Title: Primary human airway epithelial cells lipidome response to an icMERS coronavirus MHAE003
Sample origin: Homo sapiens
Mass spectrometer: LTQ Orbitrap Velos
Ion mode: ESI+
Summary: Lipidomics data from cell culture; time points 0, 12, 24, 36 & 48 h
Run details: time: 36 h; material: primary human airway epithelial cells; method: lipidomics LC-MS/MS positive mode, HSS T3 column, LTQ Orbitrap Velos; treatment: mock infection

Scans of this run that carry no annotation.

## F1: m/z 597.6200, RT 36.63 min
579.600 / 100
505.504 / 38
489.495 / 36
487.588 / 20
301.007 / 11
383.427 / 8
341.293 / 7
541.638 / 7
580.718 / 7
251.227 / 6

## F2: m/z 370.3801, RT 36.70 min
353.435 / 100
329.062 / 62
340.420 / 52
123.011 / 23
208.240 / 14
313.228 / 12
295.176 / 12
167.141 / 12
195.137 / 12
288.229 / 7

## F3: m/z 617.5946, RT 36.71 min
600.659 / 100
599.657 / 77
505.486 / 49
561.422 / 44
559.539 / 29
572.733 / 27
557.609 / 24
581.733 / 21
571.887 / 13
573.679 / 11

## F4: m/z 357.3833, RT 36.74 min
302.365 / 100
299.016 / 41
314.212 / 29
217.272 / 28
295.354 / 27
273.313 / 17
303.353 / 13
233.268 / 8
343.104 / 7
271.270 / 6

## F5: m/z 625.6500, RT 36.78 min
565.683 / 100
607.721 / 69
569.581 / 34
551.644 / 31
567.647 / 21
608.679 / 13
315.136 / 13
537.629 / 10
568.688 / 7
579.687 / 7

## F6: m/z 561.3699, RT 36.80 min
543.572 / 100
475.424 / 88
542.830 / 16
476.119 / 4
419.354 / 3
544.621 / 3
448.542 / 2
505.577 / 2
504.748 / 2
503.614 / 2

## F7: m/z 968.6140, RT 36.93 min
950.878 / 100
806.870 / 17
788.869 / 10
482.539 / 6
644.690 / 5
876.764 / 4
883.958 / 3
910.802 / 3
951.844 / 3
856.143 / 3

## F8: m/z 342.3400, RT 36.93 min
342.337 / 100
311.294 / 92
298.310 / 24
324.326 / 5
312.326 / 4
270.315 / 2
296.333 / 1
97.101 / 1
280.299 / 1
95.086 / 1

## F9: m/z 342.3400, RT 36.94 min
325.397 / 100
299.361 / 91
307.370 / 44
280.337 / 28
323.672 / 25
258.301 / 19
230.267 / 19
291.352 / 15
220.216 / 13
326.107 / 12

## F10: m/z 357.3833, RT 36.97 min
268.876 / 100
340.387 / 82
241.242 / 65
313.752 / 57
273.215 / 50
285.352 / 46
115.128 / 44
137.086 / 44
314.763 / 38
242.150 / 32

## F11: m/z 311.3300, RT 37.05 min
294.800 / 100
69.091 / 75
270.184 / 52
233.770 / 38
294.164 / 37
264.045 / 30
67.943 / 19

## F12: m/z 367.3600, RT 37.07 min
349.411 / 100
137.149 / 14
111.100 / 11
123.120 / 11
350.378 / 9
311.346 / 7
149.138 / 6
95.124 / 4
121.147 / 4
157.163 / 4

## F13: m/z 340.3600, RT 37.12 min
282.350 / 100
283.103 / 42
281.330 / 20
211.256 / 19
198.795 / 17
321.695 / 15
126.881 / 14
206.792 / 14
280.298 / 14
83.021 / 13

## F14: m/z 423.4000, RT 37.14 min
140.173 / 100
367.440 / 31
406.500 / 12
98.096 / 2
123.154 / 2
137.167 / 2
311.156 / 2
99.127 / 2
155.177 / 2
368.165 / 2

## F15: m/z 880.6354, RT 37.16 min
227.247 / 100
863.801 / 17
227.848 / 12
283.319 / 8
862.749 / 7
821.825 / 2
255.305 / 2
793.825 / 2
822.744 / 2
844.781 / 2

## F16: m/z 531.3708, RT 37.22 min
513.535 / 100
457.384 / 9
475.424 / 7
512.605 / 5
486.486 / 4
514.614 / 4
495.538 / 2
471.481 / 2
485.543 / 2
405.462 / 1

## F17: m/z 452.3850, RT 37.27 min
435.532 / 100
140.161 / 25
406.656 / 25
186.215 / 24
317.388 / 21
422.650 / 15
380.657 / 6
141.004 / 6
367.359 / 6
339.399 / 5

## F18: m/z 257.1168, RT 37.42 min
257.117 / 100
201.054 / 18

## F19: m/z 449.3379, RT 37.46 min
430.665 / 100
393.479 / 96
432.500 / 89
165.162 / 26
373.653 / 20
433.317 / 18
402.723 / 16
181.189 / 15
267.317 / 15
385.754 / 14

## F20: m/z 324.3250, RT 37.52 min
242.289 / 100
243.187 / 11
136.949 / 7
142.125 / 6
153.140 / 5
170.216 / 5
109.108 / 4
292.164 / 4
227.147 / 4
128.173 / 3

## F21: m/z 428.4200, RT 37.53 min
372.437 / 100
319.062 / 41
411.486 / 40
341.138 / 25
343.404 / 22
383.448 / 20
371.453 / 17
373.251 / 13
270.314 / 11
217.206 / 10

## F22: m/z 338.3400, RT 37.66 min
226.083 / 100
297.254 / 81
100.118 / 68
269.216 / 65
281.296 / 60
223.127 / 51
138.090 / 49
253.292 / 46
185.038 / 45
221.139 / 44

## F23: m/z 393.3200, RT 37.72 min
309.258 / 100
393.314 / 26
253.195 / 21
365.320 / 11
337.252 / 4
109.101 / 4
215.179 / 4
123.117 / 3
201.164 / 3
375.368 / 2

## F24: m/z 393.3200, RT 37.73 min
365.450 / 100
376.433 / 19
281.343 / 7
308.772 / 5
374.459 / 3
253.295 / 3
366.285 / 3
225.228 / 2
123.132 / 2
364.065 / 2

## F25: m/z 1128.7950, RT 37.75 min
255.306 / 100
1111.970 / 36
255.936 / 11
857.776 / 3
885.881 / 2
559.640 / 2
647.620 / 2
403.461 / 2
515.554 / 2
1112.620 / 2

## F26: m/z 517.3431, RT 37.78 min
461.442 / 100
499.658 / 13
459.564 / 12
403.416 / 7
462.053 / 5
500.676 / 3
498.697 / 2
457.418 / 2
347.366 / 1
485.655 / 1

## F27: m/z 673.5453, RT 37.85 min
476.545 / 100
561.591 / 34
613.690 / 31
502.586 / 13
655.737 / 8
617.529 / 7
614.738 / 7
599.769 / 4
654.822 / 4
518.680 / 4

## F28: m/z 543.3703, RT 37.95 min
487.426 / 100
525.611 / 79
498.506 / 60
524.652 / 37
526.509 / 14
485.566 / 13
486.569 / 13
483.571 / 10
508.659 / 8
459.523 / 7

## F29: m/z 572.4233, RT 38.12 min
514.492 / 100
554.668 / 30
485.415 / 12
553.660 / 11
555.625 / 9
515.393 / 8
516.498 / 7
536.679 / 4
563.391 / 4
513.623 / 4

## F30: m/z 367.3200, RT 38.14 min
349.397 / 100
311.362 / 18
350.128 / 10
283.348 / 8
177.195 / 5
123.129 / 5
269.335 / 4
111.153 / 4
137.138 / 4
135.145 / 3

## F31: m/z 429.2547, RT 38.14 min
374.196 / 100
429.255 / 44
373.192 / 33
318.133 / 10
317.130 / 7
360.027 / 4
311.294 / 3
411.360 / 2
412.359 / 2
359.025 / 2

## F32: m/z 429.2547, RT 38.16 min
374.293 / 100
373.338 / 36
412.469 / 25
342.188 / 10
411.494 / 7
372.658 / 7
320.991 / 6
413.388 / 5
311.370 / 5
394.450 / 4

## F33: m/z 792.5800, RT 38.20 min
775.815 / 100
775.050 / 31
228.106 / 17
487.470 / 14
774.238 / 8
607.769 / 8
733.795 / 4
593.671 / 3
758.887 / 3
425.500 / 2

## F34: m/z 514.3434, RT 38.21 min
458.466 / 100
402.408 / 18
459.168 / 6
497.546 / 2
308.306 / 1

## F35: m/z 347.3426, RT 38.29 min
161.136 / 100
135.083 / 94
175.208 / 35
189.234 / 29
111.110 / 28
219.270 / 27
165.108 / 24
191.158 / 18
328.656 / 15
135.934 / 14

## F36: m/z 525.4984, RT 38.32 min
507.533 / 100
469.400 / 44
508.610 / 23
255.202 / 15
489.518 / 13
465.565 / 12
467.557 / 12
493.674 / 11
479.668 / 10
409.653 / 7

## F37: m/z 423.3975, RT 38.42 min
404.843 / 100
363.374 / 72
123.152 / 61
151.177 / 59
137.146 / 50
349.427 / 41
279.269 / 38
111.122 / 37
392.467 / 32
177.167 / 30

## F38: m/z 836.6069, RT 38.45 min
227.251 / 100
777.787 / 18
819.869 / 17
818.736 / 11
734.627 / 7
749.763 / 5
651.705 / 4
759.657 / 4
706.605 / 4
228.049 / 4

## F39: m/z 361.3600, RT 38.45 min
361.357 / 100
305.130 / 18
249.067 / 4
135.080 / 2
149.096 / 2
109.101 / 1
175.112 / 1
123.117 / 1
217.159 / 1
165.091 / 1

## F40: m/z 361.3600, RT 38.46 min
305.291 / 100
217.278 / 8
149.130 / 6
135.078 / 4
163.183 / 3
319.347 / 3
287.319 / 3
177.213 / 3
203.156 / 3
245.298 / 3

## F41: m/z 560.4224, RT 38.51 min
542.611 / 100
515.541 / 89
541.628 / 72
473.485 / 60
503.555 / 25
442.516 / 22
441.489 / 19
543.650 / 17
502.611 / 17
498.535 / 16

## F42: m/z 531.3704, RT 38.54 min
473.495 / 100
514.627 / 72
513.692 / 30
515.627 / 15
474.500 / 14
475.434 / 13
472.417 / 12
476.474 / 11
496.765 / 8
378.377 / 6

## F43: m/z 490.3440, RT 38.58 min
472.692 / 100
432.684 / 11
481.200 / 8
445.751 / 8
454.557 / 7
447.713 / 7
405.403 / 5
431.762 / 5
191.214 / 5
389.664 / 5

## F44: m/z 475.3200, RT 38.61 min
363.199 / 100
362.196 / 69
306.134 / 24
307.136 / 22
419.264 / 22
361.190 / 13
457.417 / 9
363.277 / 8
418.259 / 7
158.943 / 6

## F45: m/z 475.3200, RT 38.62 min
419.374 / 100
418.386 / 95
417.416 / 15
362.319 / 10
363.315 / 9
457.499 / 7
420.160 / 4
416.651 / 2
361.323 / 2

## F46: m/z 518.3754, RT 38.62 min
418.258 / 100
474.320 / 62
362.196 / 53
417.254 / 26
361.192 / 26
182.154 / 16
199.180 / 15
140.143 / 5
473.318 / 4
502.462 / 3

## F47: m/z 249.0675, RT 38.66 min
203.257 / 100
221.243 / 88
109.149 / 71
175.185 / 55
191.122 / 53
165.214 / 48
151.018 / 48
207.216 / 47
163.184 / 43
123.144 / 31

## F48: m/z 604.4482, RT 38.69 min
132.099 / 100
586.682 / 89
587.600 / 39
585.687 / 28
547.916 / 18
559.642 / 18
548.657 / 16
546.652 / 13
568.707 / 12
541.630 / 12

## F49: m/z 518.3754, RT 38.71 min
417.255 / 100
361.192 / 64
473.317 / 52
305.129 / 2

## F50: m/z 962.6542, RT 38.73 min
945.927 / 100
944.845 / 76
877.837 / 72
637.448 / 66
927.539 / 38
953.225 / 37
699.786 / 33
803.956 / 31
889.736 / 28
490.662 / 28

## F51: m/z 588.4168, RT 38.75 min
570.708 / 100
473.459 / 79
530.643 / 56
529.917 / 42
569.800 / 36
528.860 / 36
571.733 / 30
543.672 / 26
531.656 / 20
503.525 / 19

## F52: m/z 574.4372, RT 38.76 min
557.670 / 100
518.775 / 54
475.535 / 52
474.565 / 45
556.647 / 41
519.658 / 34
517.724 / 25
476.563 / 24
473.568 / 20
539.706 / 20

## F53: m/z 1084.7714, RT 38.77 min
227.244 / 100
1067.961 / 69
227.847 / 14
531.522 / 7
515.513 / 5
487.588 / 4
813.761 / 4
559.644 / 4
841.672 / 4
409.463 / 4

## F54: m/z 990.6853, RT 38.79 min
973.088 / 100
955.078 / 58
879.060 / 44
633.619 / 38
572.800 / 35
886.033 / 31
928.870 / 30
946.848 / 30
635.634 / 30
890.149 / 27

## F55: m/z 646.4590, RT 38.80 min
628.679 / 100
174.162 / 88
156.195 / 39
548.698 / 9
629.754 / 9
590.483 / 6
588.646 / 6
541.727 / 4
586.691 / 3
600.755 / 3

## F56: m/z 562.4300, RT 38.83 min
544.621 / 100
475.556 / 58
543.714 / 54
474.554 / 46
467.252 / 42
545.627 / 20
504.707 / 16
517.557 / 15
476.523 / 14
526.981 / 14

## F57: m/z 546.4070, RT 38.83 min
473.511 / 100
529.566 / 28
489.718 / 24
474.526 / 22
528.691 / 22
527.679 / 18
490.465 / 15
488.753 / 5
472.696 / 5
487.672 / 3

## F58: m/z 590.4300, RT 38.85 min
573.652 / 100
572.733 / 99
280.274 / 66
530.525 / 38
545.586 / 23
574.663 / 23
575.759 / 22
571.794 / 19
531.901 / 19
311.363 / 17

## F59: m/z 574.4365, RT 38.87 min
474.466 / 100
475.492 / 72
473.483 / 69
556.609 / 37
516.512 / 31
555.679 / 27
517.659 / 23
518.793 / 19
515.327 / 12
529.645 / 12

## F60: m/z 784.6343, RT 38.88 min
473.416 / 100
725.752 / 13
184.053 / 10
417.394 / 9
766.806 / 8
724.657 / 6
686.755 / 5
599.755 / 4
474.355 / 3
601.768 / 3

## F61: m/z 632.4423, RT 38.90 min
142.122 / 100
184.073 / 50
545.354 / 35
160.133 / 23
104.107 / 21
425.398 / 20
477.410 / 17
476.412 / 17
520.413 / 16
519.410 / 15

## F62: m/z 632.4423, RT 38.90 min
614.683 / 100
160.139 / 49
519.608 / 37
142.095 / 21
520.614 / 16
613.966 / 12
527.529 / 10
545.650 / 7
587.678 / 7
574.741 / 6

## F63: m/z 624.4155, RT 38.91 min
607.747 / 100
606.780 / 85
568.653 / 64
561.804 / 32
592.682 / 30
566.803 / 27
484.382 / 27
473.542 / 25
588.743 / 23
295.319 / 21

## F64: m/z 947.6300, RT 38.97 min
361.192 / 100
362.196 / 95
286.990 / 43
363.199 / 31
418.260 / 30
417.255 / 24
306.130 / 15
305.127 / 14
419.259 / 9
307.132 / 6

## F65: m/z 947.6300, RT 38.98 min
474.464 / 100
473.486 / 57
475.464 / 52
361.285 / 25
418.383 / 25
417.385 / 22
362.319 / 22
419.335 / 17
363.291 / 8
862.683 / 7

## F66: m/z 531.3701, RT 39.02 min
513.615 / 100
459.436 / 45
494.713 / 40
484.471 / 38
473.669 / 31
474.577 / 28
367.430 / 20
498.602 / 19
248.203 / 19
400.892 / 15

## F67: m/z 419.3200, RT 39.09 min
363.301 / 100
293.239 / 68
127.132 / 55
275.217 / 54
401.465 / 46
362.328 / 36
167.032 / 28
149.024 / 23
85.112 / 11
361.446 / 8

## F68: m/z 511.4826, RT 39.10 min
494.654 / 100
477.666 / 21
213.228 / 20
455.424 / 7
466.569 / 5
451.530 / 3
453.550 / 2
495.496 / 2
479.697 / 2
476.659 / 2

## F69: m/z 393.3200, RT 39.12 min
309.340 / 100
365.403 / 71
376.362 / 12
375.446 / 11
337.258 / 6
281.277 / 3
364.432 / 3
310.350 / 3
366.035 / 3
253.320 / 2

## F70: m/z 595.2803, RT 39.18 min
578.246 / 100
322.185 / 16
576.717 / 15
539.547 / 7
535.671 / 3
537.669 / 2
563.814 / 2
532.701 / 2
562.729 / 2
549.736 / 2

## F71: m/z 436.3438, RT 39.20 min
419.422 / 100
391.430 / 32
380.411 / 10
338.406 / 9
390.663 / 6
179.172 / 5
123.102 / 4
196.149 / 3
406.685 / 2
310.386 / 2

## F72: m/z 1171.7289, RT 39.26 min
1140.679 / 100
1051.615 / 45
1052.908 / 41
1153.420 / 35
1111.761 / 35
863.149 / 34
979.798 / 34
1087.829 / 34
1136.749 / 33
1154.294 / 33

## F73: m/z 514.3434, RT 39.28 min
458.443 / 100
402.382 / 17
459.165 / 5
497.608 / 5
495.715 / 2
441.437 / 1
308.343 / 1
469.292 / 1

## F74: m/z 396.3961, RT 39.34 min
354.661 / 100
157.206 / 65
139.175 / 56
155.125 / 55
283.308 / 50
312.363 / 47
324.388 / 44
252.971 / 33
239.292 / 27
168.076 / 26

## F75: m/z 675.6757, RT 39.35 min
184.073 / 100
138.128 / 17
185.078 / 9
563.421 / 8
139.131 / 8
392.252 / 7
303.302 / 6
619.351 / 6
365.187 / 5
207.766 / 5

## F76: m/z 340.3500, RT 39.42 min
283.323 / 100
213.239 / 77
199.255 / 71
171.193 / 60
149.151 / 58
142.141 / 55
192.201 / 53
212.208 / 49
128.133 / 49
111.147 / 48

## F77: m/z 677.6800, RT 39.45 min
338.408 / 100
340.413 / 87
659.623 / 39
553.597 / 18
621.555 / 8
619.698 / 6
603.503 / 5
617.629 / 5
341.243 / 4
660.749 / 3

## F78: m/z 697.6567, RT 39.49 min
599.725 / 100
679.710 / 93
680.665 / 70
637.726 / 60
638.654 / 57
639.827 / 30
665.779 / 27
577.750 / 21
600.716 / 21
641.730 / 19

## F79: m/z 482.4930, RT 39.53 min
465.561 / 100
463.652 / 54
169.173 / 43
422.432 / 19
436.660 / 19
425.651 / 16
426.711 / 11
435.740 / 10
382.231 / 9
419.493 / 7

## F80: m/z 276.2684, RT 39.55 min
259.287 / 100
216.258 / 39
234.229 / 32
241.117 / 26
205.155 / 20
235.208 / 20
206.248 / 14
198.216 / 10
122.853 / 9
190.224 / 8

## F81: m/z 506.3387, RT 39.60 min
488.571 / 100
489.591 / 20
474.560 / 13
446.480 / 13
470.509 / 11
450.467 / 8
447.451 / 6
462.567 / 4
238.281 / 3
364.439 / 3

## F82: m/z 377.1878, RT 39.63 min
321.233 / 100
359.433 / 17
265.236 / 4
191.243 / 2
275.297 / 2

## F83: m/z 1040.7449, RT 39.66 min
255.310 / 100
1023.945 / 27
256.014 / 11
531.528 / 4
359.424 / 4
559.609 / 3
387.413 / 3
271.289 / 2
515.578 / 2
228.146 / 2

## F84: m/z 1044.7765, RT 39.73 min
255.308 / 100
227.273 / 49
1027.997 / 14
256.301 / 5
1026.982 / 4
359.356 / 3
343.299 / 2
801.885 / 2
773.848 / 2
960.106 / 2

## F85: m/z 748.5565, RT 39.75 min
227.260 / 100
731.754 / 59
730.918 / 10
228.009 / 4
184.141 / 2
729.925 / 2
549.730 / 2
443.387 / 1
531.615 / 1

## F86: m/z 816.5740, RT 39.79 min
798.781 / 100
782.791 / 35
631.786 / 24
780.762 / 12
799.849 / 7
662.649 / 7
702.746 / 6
184.086 / 5
675.686 / 3
696.756 / 1

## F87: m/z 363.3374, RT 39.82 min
247.197 / 100
307.319 / 72
251.244 / 51
176.199 / 40
149.069 / 37
99.123 / 33
265.315 / 27
177.217 / 18
135.124 / 17
327.388 / 13

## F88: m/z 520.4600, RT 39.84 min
407.503 / 100
408.503 / 34
406.494 / 31
502.692 / 4
277.341 / 2

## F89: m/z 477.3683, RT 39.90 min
459.555 / 100
421.415 / 38
458.543 / 19
460.475 / 13
417.440 / 10
365.373 / 6
375.324 / 5
209.238 / 4
151.127 / 4
447.529 / 4

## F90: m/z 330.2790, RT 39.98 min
272.277 / 100
251.963 / 44
244.820 / 28
203.247 / 24
257.227 / 20
183.236 / 19
102.133 / 16
122.102 / 16
235.260 / 16
92.110 / 15

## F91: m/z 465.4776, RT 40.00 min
409.424 / 100
140.181 / 74
420.473 / 61
405.449 / 9
407.678 / 5
410.416 / 3
182.228 / 3
379.309 / 2
309.358 / 2
123.071 / 2

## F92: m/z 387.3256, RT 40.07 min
201.210 / 100
219.192 / 9
173.210 / 9
201.922 / 6
203.131 / 2
331.385 / 1

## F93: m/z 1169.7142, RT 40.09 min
1152.076 / 100
1084.307 / 79
1153.111 / 53
879.016 / 51
1125.081 / 46
1140.731 / 43
1039.722 / 38
1031.081 / 35
800.542 / 30
368.305 / 28

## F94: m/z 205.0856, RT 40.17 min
149.135 / 100
187.231 / 79
164.059 / 29
95.919 / 23
147.121 / 22
149.831 / 21
161.157 / 21
159.164 / 20
169.212 / 10
104.055 / 3

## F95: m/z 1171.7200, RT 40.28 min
1154.014 / 100
534.642 / 63
717.419 / 42
1046.057 / 36
612.504 / 36
1072.088 / 33
746.935 / 31
667.672 / 30
960.038 / 29
1137.324 / 24

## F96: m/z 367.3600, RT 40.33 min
311.331 / 100
225.220 / 38
123.165 / 31
348.839 / 26
185.230 / 21
213.264 / 19
223.234 / 19
312.236 / 13
322.761 / 10

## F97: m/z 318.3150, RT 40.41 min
301.248 / 100
299.677 / 21
259.110 / 18
275.346 / 16
157.173 / 13
136.169 / 10
276.311 / 10
199.220 / 10
273.331 / 9
237.207 / 9

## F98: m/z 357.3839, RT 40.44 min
313.321 / 100
245.275 / 45
273.281 / 40
297.750 / 36
257.293 / 27
115.107 / 22
340.333 / 21
209.268 / 16
171.214 / 14
235.283 / 13

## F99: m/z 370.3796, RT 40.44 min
329.087 / 100
353.375 / 96
343.681 / 28
314.388 / 28
195.154 / 27
294.935 / 25
323.675 / 24
357.354 / 18
244.293 / 14
242.285 / 13

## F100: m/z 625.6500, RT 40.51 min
315.092 / 100
607.657 / 91
569.573 / 63
565.718 / 27
608.673 / 23
567.771 / 20
570.599 / 15
524.692 / 15
593.870 / 15
568.927 / 14

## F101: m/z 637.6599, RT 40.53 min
581.510 / 100
619.621 / 84
577.558 / 19
620.746 / 18
431.360 / 18
313.046 / 14
605.648 / 12
579.721 / 10
629.185 / 8
525.500 / 8

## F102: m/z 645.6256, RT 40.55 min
334.401 / 100
533.552 / 46
598.734 / 19
627.679 / 15
532.545 / 10
542.619 / 8
582.677 / 7
589.474 / 5
305.319 / 5
628.691 / 5

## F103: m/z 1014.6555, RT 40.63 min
528.658 / 100
852.845 / 47
690.791 / 24
996.840 / 12
510.677 / 11
851.513 / 8
690.030 / 6
997.866 / 5
529.606 / 3
979.917 / 3

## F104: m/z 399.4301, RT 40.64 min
383.467 / 100
232.295 / 79
191.139 / 49
300.278 / 47
299.314 / 26
369.694 / 17
255.322 / 13
151.126 / 9
381.692 / 8
233.140 / 7

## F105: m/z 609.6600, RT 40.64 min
355.069 / 100
221.084 / 18
299.061 / 16
285.009 / 13
239.094 / 12
149.045 / 11
281.051 / 11
415.036 / 10
167.055 / 5
418.994 / 5

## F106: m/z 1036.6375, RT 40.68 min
874.862 / 100
875.871 / 29

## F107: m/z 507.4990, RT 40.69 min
489.569 / 100
499.100 / 18
471.699 / 10
490.577 / 9
451.510 / 9
447.458 / 8
255.203 / 7
253.278 / 5
433.510 / 4
461.015 / 4

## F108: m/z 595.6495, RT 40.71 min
539.487 / 100
577.676 / 33
578.683 / 21
540.481 / 21
537.640 / 9
535.500 / 7
559.609 / 4
483.511 / 4
521.498 / 4
550.788 / 3

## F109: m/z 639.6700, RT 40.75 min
328.395 / 100
639.663 / 46
621.598 / 34
583.625 / 27
314.390 / 20
579.725 / 19
622.717 / 12
581.550 / 10
582.871 / 6
565.622 / 6

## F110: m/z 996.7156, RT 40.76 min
255.319 / 100
980.016 / 17
255.943 / 9
979.385 / 6
510.708 / 4
515.541 / 3
487.487 / 3
387.459 / 3
559.652 / 2
834.963 / 2

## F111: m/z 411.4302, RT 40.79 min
100.124 / 100
355.379 / 91
369.446 / 63
217.097 / 43
233.082 / 34
299.300 / 34
355.992 / 32
257.104 / 30
381.656 / 29
177.155 / 28

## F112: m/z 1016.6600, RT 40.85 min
855.021 / 100
530.758 / 69
529.775 / 63
528.699 / 48
691.904 / 35
998.961 / 29
855.906 / 22
692.808 / 17
512.797 / 17
547.701 / 15

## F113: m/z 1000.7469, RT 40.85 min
255.231 / 100
227.200 / 95
133.086 / 2
299.258 / 1

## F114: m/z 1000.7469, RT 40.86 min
255.309 / 100
227.230 / 54
984.015 / 12
387.366 / 7
359.378 / 5
983.283 / 4
271.289 / 4
299.312 / 3
228.154 / 3
838.802 / 2

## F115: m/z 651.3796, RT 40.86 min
539.255 / 100
595.317 / 40
483.193 / 14
184.073 / 9
651.380 / 6
511.223 / 3
185.076 / 2
389.151 / 1
427.130 / 1
455.160 / 1

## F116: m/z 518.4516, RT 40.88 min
518.453 / 100
406.328 / 21
363.323 / 7
264.268 / 5
251.197 / 4
405.320 / 4
364.326 / 1
300.326 / 1
203.106 / 1
277.213 / 1

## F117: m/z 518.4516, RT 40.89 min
406.468 / 100
501.563 / 30
473.444 / 21
363.448 / 13
291.279 / 8
502.614 / 4
462.561 / 4
364.378 / 3
389.471 / 3
503.674 / 3

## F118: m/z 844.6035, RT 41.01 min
184.073 / 100
264.268 / 16
659.598 / 14
227.201 / 8
686.733 / 7
795.598 / 5
580.940 / 5
185.078 / 5
589.655 / 5
102.111 / 5
